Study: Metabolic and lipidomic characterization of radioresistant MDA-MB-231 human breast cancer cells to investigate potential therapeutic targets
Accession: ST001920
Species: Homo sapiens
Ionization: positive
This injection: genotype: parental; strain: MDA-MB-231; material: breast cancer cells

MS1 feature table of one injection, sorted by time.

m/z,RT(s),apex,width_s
583.1,25,1.2e4,1
1081.9,25,1.1e4,1
1030.8,25,1.1e4,1
1015.2,25,1.0e4,1
835.3,25,2.1e4,6
796.5,25,1.9e4,7
1078.6,25,1.4e4,1
656.9,25,1.4e4,3
1070.1,25,1.2e4,1
974.5,25,1.1e4,1
1053.9,25,1.1e4,1
1113.6,25,1.1e4,1
1061.4,25,1.0e4,1
766.8,25,9.9e3,2
832.4,25,2.1e4,6
769.4,25,1.9e4,4
821.6,25,1.8e4,4
814.5,25,1.7e4,3
762.9,25,1.7e4,3
1168.5,25,1.5e4,3
642.8,25,1.4e4,5
1059.8,25,1.3e4,2
509.0,25,1.2e4,1
959.4,25,9.6e3,2
748.3,25,2.0e4,6
617.0,25,1.9e4,5
812.7,25,1.8e4,4
730.6,25,1.6e4,3
1026.7,25,1.6e4,2
614.2,25,1.5e4,5
623.8,25,1.3e4,3
1053.6,25,1.3e4,1
1015.3,25,1.2e4,6
537.1,25,1.2e4,2
690.4,25,1.0e4,1
815.1,25,2.1e4,3
1034.7,25,1.8e4,11
791.5,25,1.7e4,4
584.7,25,1.3e4,3
705.4,25,1.3e4,6
622.2,25,1.2e4,4
1040.4,25,1.2e4,5
1114.2,25,1.1e4,1
1082.3,25,1.1e4,1
655.3,25,1.1e4,1
616.5,25,1.8e4,2
640.5,25,1.6e4,5
771.7,25,1.6e4,2
766.4,25,1.4e4,2
1100.2,25,1.3e4,1
646.9,25,1.3e4,1
1042.6,25,1.1e4,3
843.9,25,1.0e4,2
1026.4,25,9.7e3,1
832.5,26,2.0e4,4
796.2,26,1.7e4,3
520.4,26,1.5e4,1
1044.1,26,1.5e4,2
757.6,26,1.4e4,2
599.0,26,1.3e4,1
932.2,26,1.2e4,2
663.2,26,1.2e4,1
633.9,26,1.1e4,1
1089.7,26,9.9e3,2
1079.6,26,9.7e3,1
988.1,26,9.6e3,1
812.6,26,2.1e4,5
944.2,26,1.3e4,4
639.1,26,1.2e4,4
656.1,26,1.1e4,3
485.2,26,1.0e4,1
605.9,26,9.9e3,1
1155.4,26,9.7e3,2
638.2,26,9.7e3,1
902.8,26,9.5e3,1
1171.6,26,9.4e3,3
735.5,26,1.8e4,7
680.3,26,1.4e4,4
566.4,26,1.3e4,1
620.1,26,1.2e4,1
1169.0,26,1.1e4,2
634.4,26,1.1e4,1
575.0,26,1.0e4,2
481.5,26,1.0e4,1
480.6,26,1.6e4,11
792.2,26,1.5e4,2
828.6,26,1.3e4,3
565.3,26,1.3e4,5
842.3,26,1.3e4,1
1168.7,26,1.2e4,2
1073.3,26,1.2e4,4
681.4,26,1.1e4,1
599.3,26,9.8e3,3
794.4,26,2.0e4,7
1043.0,26,1.8e4,8
775.5,26,1.7e4,5
826.2,26,1.7e4,2
848.1,26,1.6e4,2
986.2,26,1.6e4,4
793.1,26,1.4e4,7
648.9,26,1.4e4,3
1130.1,26,1.3e4,1
1007.5,26,1.3e4,1
707.0,26,1.3e4,4
533.2,26,1.3e4,3
1073.6,26,1.2e4,1
807.7,26,1.1e4,2
629.4,26,1.0e4,1
678.2,26,1.0e4,1
690.2,26,9.8e3,2
703.5,26,1.9e4,2
685.1,26,1.7e4,5
780.6,26,1.6e4,5
959.7,26,1.5e4,2
504.6,26,1.4e4,4
600.8,26,1.3e4,5
643.5,26,1.3e4,2
638.6,26,1.2e4,3
1128.2,26,1.1e4,1
829.1,26,1.1e4,1
904.8,26,1.0e4,1
877.7,26,9.9e3,1
1041.2,26,9.8e3,1
810.8,26,2.0e4,1
1035.6,26,1.8e4,16
811.0,26,1.5e4,2
1057.1,26,1.5e4,3
770.3,26,1.4e4,1
671.1,26,1.4e4,4
642.3,26,1.3e4,2
485.0,26,1.3e4,6
1055.2,26,1.2e4,3
1026.2,26,1.2e4,3
1028.4,26,1.2e4,7
909.3,26,1.1e4,1
724.4,26,1.0e4,3
636.9,26,1.0e4,1
764.4,26,1.8e4,1
920.4,26,1.6e4,1
829.6,26,1.5e4,1
1020.0,26,1.5e4,2
945.2,26,1.4e4,2
718.9,26,1.4e4,2
1031.2,26,1.2e4,2
1103.4,26,1.2e4,2
520.8,26,1.1e4,1
646.2,26,1.1e4,2
676.3,26,1.1e4,5
1170.8,26,1.1e4,1
716.5,26,1.1e4,1
655.0,26,1.0e4,1
1004.5,26,9.9e3,1
591.0,27,1.9e4,7
834.7,27,1.8e4,1
612.6,27,1.6e4,3
1070.8,27,1.5e4,1
581.3,27,1.4e4,2
566.9,27,1.3e4,1
742.5,27,1.1e4,1
1085.4,27,1.1e4,1
831.0,27,1.1e4,2
467.1,27,1.1e4,4
852.4,27,9.9e3,1
1088.0,27,9.8e3,1
777.9,27,1.7e4,18
615.1,27,1.6e4,7
827.3,27,1.6e4,2
837.5,27,1.6e4,1
591.7,27,1.5e4,2
686.2,27,1.5e4,5
1098.8,27,1.5e4,1
824.3,27,1.5e4,3
745.5,27,1.1e4,2
894.6,27,1.1e4,1
1097.4,27,1.1e4,1
781.4,27,1.1e4,1
897.2,27,1.1e4,1
1131.0,27,1.0e4,2
961.0,27,9.8e3,1
590.6,27,1.6e4,8
1015.0,27,1.5e4,7
627.8,27,1.4e4,5
1029.4,27,1.4e4,1
1039.3,27,1.3e4,2
841.0,27,1.3e4,1
580.1,27,1.3e4,1
1088.5,27,1.2e4,1
1101.5,27,1.1e4,1
987.0,27,1.0e4,1
616.8,27,2.0e4,6
644.8,27,1.6e4,2
1130.6,27,1.4e4,2
825.7,27,1.3e4,2
1061.9,27,1.3e4,0
944.4,27,1.2e4,2
768.1,27,1.2e4,2
756.7,27,1.2e4,1
933.8,27,1.1e4,1
678.6,27,1.0e4,2
721.2,27,2.0e4,1
